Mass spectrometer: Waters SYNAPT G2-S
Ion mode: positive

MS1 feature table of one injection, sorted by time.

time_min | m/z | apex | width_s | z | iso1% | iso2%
5.01 | 133.101 | 1.1e3 | 47 | - | - | -
5.01 | 248.150 | 1.1e3 | 88 | - | - | -
5.01 | 602.343 | 9.0e2 | 33 | - | - | -
5.01 | 254.117 | 8.2e2 | 21 | - | - | -
5.07 | 758.567 | 7.9e3 | 26 | 1 | 51 | -
5.07 | 391.283 | 7.0e3 | 16 | - | - | -
5.07 | 564.267 | 6.0e3 | 33 | 1 | 26 | -
5.07 | 106.050 | 4.3e3 | 29 | - | - | -
5.07 | 574.349 | 4.2e3 | 24 | 1 | 37 | -
5.07 | 782.567 | 3.8e3 | 33 | 1 | 46 | -
5.07 | 640.402 | 3.6e3 | 16 | - | - | -
5.07 | 113.035 | 3.6e3 | 16 | - | - | -
5.07 | 336.070 | 3.2e3 | 38 | - | - | -
5.07 | 159.117 | 2.9e3 | 29 | - | - | -
5.07 | 149.046 | 2.3e3 | 17 | - | - | -
5.07 | 206.117 | 2.2e3 | 54 | - | - | -
5.07 | 354.299 | 1.8e3 | 17 | - | - | -
5.07 | 203.103 | 1.6e3 | 16 | - | - | -
5.07 | 119.086 | 1.2e3 | 67 | - | - | -
5.07 | 294.205 | 1.1e3 | 38 | - | - | -
5.07 | 221.084 | 1.1e3 | 79 | - | - | -
5.07 | 201.163 | 1.0e3 | 38 | - | - | -
5.07 | 328.209 | 9.9e2 | 59 | - | - | -
5.07 | 143.085 | 9.6e2 | 34 | - | - | -
5.07 | 756.552 | 9.5e2 | 21 | - | - | -
5.07 | 201.125 | 9.3e2 | 26 | - | - | -
5.07 | 301.215 | 8.8e2 | 34 | - | - | -
5.07 | 253.116 | 8.7e2 | 16 | - | - | -
5.07 | 811.598 | 7.6e2 | 42 | - | - | -
5.15 | 209.154 | 7.9e3 | 29 | - | - | -
5.15 | 528.270 | 7.8e3 | 21 | 1 | 38 | -
5.15 | 315.134 | 6.1e3 | 17 | - | - | -
5.15 | 371.256 | 5.5e3 | 17 | - | - | -
5.15 | 297.122 | 5.3e3 | 12 | - | - | -
5.15 | 314.149 | 4.8e3 | 29 | - | - | -
5.15 | 584.237 | 4.6e3 | 24 | - | - | -
5.15 | 243.087 | 4.5e3 | 12 | - | - | -
5.15 | 596.297 | 4.3e3 | 42 | 1 | 39 | -
5.15 | 631.346 | 4.2e3 | 26 | 1 | 45 | -
5.15 | 760.580 | 3.7e3 | 38 | 1 | 43 | -
5.15 | 310.201 | 3.3e3 | 42 | - | - | -
5.15 | 687.312 | 3.2e3 | 24 | - | - | -
5.15 | 335.237 | 3.0e3 | 21 | - | - | -
5.15 | 786.597 | 3.0e3 | 29 | 1 | 60 | -
5.15 | 287.139 | 2.9e3 | 12 | - | - | -
5.15 | 406.294 | 2.1e3 | 29 | - | - | -
5.15 | 285.097 | 2.0e3 | 16 | - | - | -
5.15 | 297.217 | 1.8e3 | 33 | - | - | -
5.15 | 664.454 | 1.7e3 | 71 | - | - | -
5.15 | 551.503 | 1.7e3 | 21 | - | - | -
5.15 | 181.170 | 1.6e3 | 100 | - | - | -
5.15 | 343.262 | 1.6e3 | 29 | - | - | -
5.15 | 613.335 | 1.6e3 | 24 | - | - | -
5.15 | 647.337 | 1.5e3 | 42 | - | - | -
5.15 | 325.212 | 1.5e3 | 45 | - | - | -
5.15 | 173.132 | 1.4e3 | 29 | - | - | -
5.15 | 253.194 | 1.4e3 | 54 | - | - | -
5.15 | 212.201 | 1.1e3 | 45 | - | - | -
5.15 | 636.385 | 1.1e3 | 16 | - | - | -
5.15 | 135.118 | 1.1e3 | 21 | - | - | -
5.15 | 147.117 | 9.4e2 | 79 | - | - | -
5.15 | 250.093 | 8.8e2 | 16 | - | - | -
5.21 | 834.237 | 8.9e3 | 185 | 1 | 56 | 29
5.21 | 330.227 | 4.0e3 | 26 | - | - | -
5.21 | 169.134 | 3.9e3 | 96 | - | - | -
5.21 | 666.382 | 3.8e3 | 17 | - | - | -
5.21 | 308.185 | 2.8e3 | 84 | - | - | -
5.21 | 420.187 | 2.6e3 | 43 | - | - | -
5.21 | 334.085 | 2.5e3 | 33 | - | - | -
5.21 | 568.262 | 1.9e3 | 29 | - | - | -
5.21 | 252.171 | 1.8e3 | 38 | - | - | -
5.21 | 214.253 | 1.4e3 | 50 | - | - | -
5.21 | 226.144 | 1.4e3 | 43 | - | - | -
5.21 | 204.112 | 1.2e3 | 64 | - | - | -
5.21 | 437.305 | 1.2e3 | 26 | - | - | -
5.21 | 552.310 | 1.1e3 | 54 | - | - | -
5.21 | 703.302 | 1.1e3 | 22 | - | - | -
5.21 | 175.148 | 1.1e3 | 88 | - | - | -
5.21 | 184.170 | 1.1e3 | 74 | - | - | -
5.29 | 562.324 | 6.6e3 | 24 | - | - | -
5.29 | 606.296 | 6.5e3 | 12 | - | - | -
5.29 | 627.292 | 6.0e3 | 17 | - | - | -
5.29 | 688.343 | 5.5e3 | 17 | 1 | 54 | -
5.29 | 645.301 | 4.5e3 | 24 | - | - | -
5.29 | 393.158 | 2.9e3 | 33 | - | - | -
5.29 | 629.305 | 2.8e3 | 33 | - | - | -
5.29 | 415.252 | 1.5e3 | 67 | - | - | -
5.29 | 580.300 | 1.4e3 | 50 | - | - | -
5.29 | 189.134 | 1.1e3 | 29 | - | - | -
5.35 | 796.522 | 8.2e3 | 26 | 1 | 41 | -
5.35 | 664.342 | 7.3e3 | 21 | 1 | 32 | -
5.35 | 317.062 | 6.3e3 | 21 | - | - | -
5.35 | 421.270 | 5.8e3 | 29 | - | - | -
5.35 | 441.238 | 5.4e3 | 33 | 1 | 23 | -
5.35 | 644.374 | 5.3e3 | 21 | 1 | 19 | -
5.35 | 761.218 | 5.2e3 | 172 | - | - | -
5.35 | 544.264 | 5.1e3 | 17 | - | - | -
5.35 | 155.010 | 5.0e3 | 21 | - | - | -
5.35 | 381.250 | 3.5e3 | 16 | - | - | -
5.35 | 429.320 | 2.9e3 | 21 | - | - | -
5.35 | 205.064 | 2.8e3 | 21 | - | - | -
5.35 | 601.333 | 2.1e3 | 24 | - | - | -
5.35 | 406.378 | 1.8e3 | 43 | - | - | -
5.35 | 486.501 | 1.8e3 | 253 | - | - | -
5.35 | 123.092 | 1.6e3 | 21 | - | - | -
5.35 | 359.258 | 1.5e3 | 21 | - | - | -
5.35 | 342.018 | 1.4e3 | 46 | - | - | -
5.35 | 131.086 | 1.3e3 | 50 | - | - | -
5.35 | 503.105 | 1.2e3 | 244 | - | - | -
5.35 | 551.629 | 1.2e3 | 84 | - | - | -
5.35 | 184.181 | 1.1e3 | 33 | - | - | -
5.44 | 681.238 | 6.6e3 | 16 | - | - | -
5.44 | 363.287 | 6.6e3 | 21 | - | - | -
5.44 | 495.295 | 6.2e3 | 26 | 1 | 33 | -
5.44 | 335.073 | 5.4e3 | 17 | - | - | -
5.44 | 645.165 | 5.3e3 | 21 | 1 | 48 | -
5.44 | 619.160 | 5.1e3 | 21 | 1 | 45 | -
5.44 | 642.359 | 4.1e3 | 24 | - | - | -
5.44 | 634.254 | 4.1e3 | 16 | - | - | -
5.44 | 492.275 | 2.9e3 | 24 | 1 | 47 | -
5.44 | 318.226 | 2.8e3 | 21 | - | - | -
5.44 | 409.281 | 1.8e3 | 16 | - | - | -
5.44 | 286.090 | 1.7e3 | 29 | - | - | -
5.44 | 258.170 | 1.2e3 | 55 | - | - | -
5.44 | 245.227 | 1.1e3 | 33 | - | - | -
5.44 | 564.354 | 8.4e2 | 43 | - | - | -
5.50 | 637.272 | 8.2e3 | 17 | 1 | 22 | -
5.50 | 302.063 | 3.9e3 | 26 | - | - | -
5.50 | 751.230 | 2.9e3 | 91 | 1 | 48 | -
5.50 | 520.264 | 2.4e3 | 21 | - | - | -
5.50 | 393.238 | 2.3e3 | 36 | - | - | -
5.50 | 652.136 | 2.2e3 | 33 | - | - | -
5.50 | 522.279 | 1.7e3 | 16 | - | - | -
5.50 | 135.092 | 1.6e3 | 16 | - | - | -
5.56 | 616.342 | 9.0e3 | 16 | 1 | 32 | -
5.56 | 374.252 | 4.4e3 | 21 | - | - | -
5.56 | 230.248 | 3.8e3 | 122 | 1 | 19 | -
5.56 | 327.288 | 3.5e3 | 16 | - | - | -
5.56 | 551.302 | 2.6e3 | 16 | - | - | -
5.56 | 258.279 | 2.5e3 | 112 | - | - | -
5.56 | 334.337 | 2.3e3 | 253 | - | - | -
5.56 | 172.058 | 1.4e3 | 21 | - | - | -
5.56 | 654.297 | 1.4e3 | 26 | - | - | -
5.56 | 532.301 | 1.2e3 | 21 | - | - | -
5.56 | 170.165 | 1.1e3 | 129 | - | - | -
5.56 | 402.357 | 1.1e3 | 50 | - | - | -
5.56 | 430.388 | 8.1e2 | 50 | - | - | -
5.56 | 678.359 | 7.8e2 | 24 | - | - | -
5.64 | 125.107 | 7.0e3 | 17 | - | - | -
5.64 | 419.182 | 7.0e3 | 21 | - | - | -
5.64 | 337.273 | 6.0e3 | 21 | - | - | -
5.64 | 721.504 | 5.5e3 | 88 | - | - | -
5.64 | 477.235 | 4.4e3 | 17 | 1 | 18 | -
5.64 | 579.290 | 4.2e3 | 13 | - | - | -
5.64 | 633.354 | 3.9e3 | 17 | - | - | -
5.64 | 561.280 | 3.4e3 | 21 | - | - | -
5.64 | 635.257 | 3.1e3 | 29 | - | - | -
5.64 | 283.122 | 2.6e3 | 88 | - | - | -
5.64 | 323.196 | 2.4e3 | 83 | 1 | 29 | -
5.64 | 619.283 | 2.1e3 | 21 | - | - | -
5.64 | 322.212 | 1.9e3 | 88 | - | - | -
5.64 | 418.176 | 1.5e3 | 54 | - | - | -
5.64 | 224.128 | 1.4e3 | 84 | - | - | -
5.64 | 285.334 | 1.2e3 | 108 | - | - | -
5.64 | 369.383 | 1.0e3 | 71 | - | - | -
5.64 | 305.184 | 1.0e3 | 71 | - | - | -
5.64 | 111.092 | 9.9e2 | 83 | - | - | -
5.64 | 399.253 | 8.8e2 | 50 | - | - | -
5.64 | 139.123 | 8.3e2 | 54 | - | - | -
5.70 | 249.134 | 2.1e3 | 88 | - | - | -
5.70 | 327.200 | 1.5e3 | 84 | - | - | -
5.70 | 659.408 | 1.3e3 | 29 | - | - | -
5.70 | 250.190 | 1.3e3 | 38 | - | - | -
5.70 | 149.060 | 1.2e3 | 22 | - | - | -
5.70 | 256.096 | 1.2e3 | 17 | - | - | -
5.70 | 125.071 | 9.6e2 | 83 | - | - | -
5.70 | 237.196 | 8.7e2 | 33 | - | - | -
5.70 | 459.474 | 8.7e2 | 151 | - | - | -
5.70 | 209.201 | 8.1e2 | 46 | - | - | -
5.70 | 280.190 | 6.6e2 | 29 | - | - | -
5.78 | 271.074 | 7.9e3 | 21 | - | - | -
5.78 | 295.074 | 6.9e3 | 21 | - | - | -
5.78 | 120.081 | 6.6e3 | 25 | - | - | -
5.78 | 102.091 | 5.2e3 | 13 | - | - | -
5.78 | 225.069 | 4.4e3 | 21 | - | - | -
5.78 | 633.237 | 4.4e3 | 17 | - | - | -
5.78 | 304.174 | 2.3e3 | 29 | - | - | -
5.78 | 240.089 | 2.2e3 | 17 | - | - | -
5.78 | 161.108 | 1.9e3 | 22 | - | - | -
5.78 | 372.236 | 1.5e3 | 38 | - | - | -
5.78 | 187.147 | 1.2e3 | 88 | - | - | -
5.78 | 346.310 | 1.2e3 | 155 | - | - | -
5.78 | 182.190 | 1.2e3 | 41 | - | - | -
5.78 | 155.082 | 1.1e3 | 33 | - | - | -
5.78 | 220.098 | 1.0e3 | 17 | - | - | -
5.78 | 270.217 | 7.8e2 | 26 | - | - | -
5.78 | 183.114 | 7.5e2 | 29 | - | - | -
5.78 | 259.169 | 5.6e2 | 22 | - | - | -
5.78 | 666.357 | 5.3e2 | 21 | - | - | -
5.84 | 166.032 | 7.2e3 | 21 | - | - | -
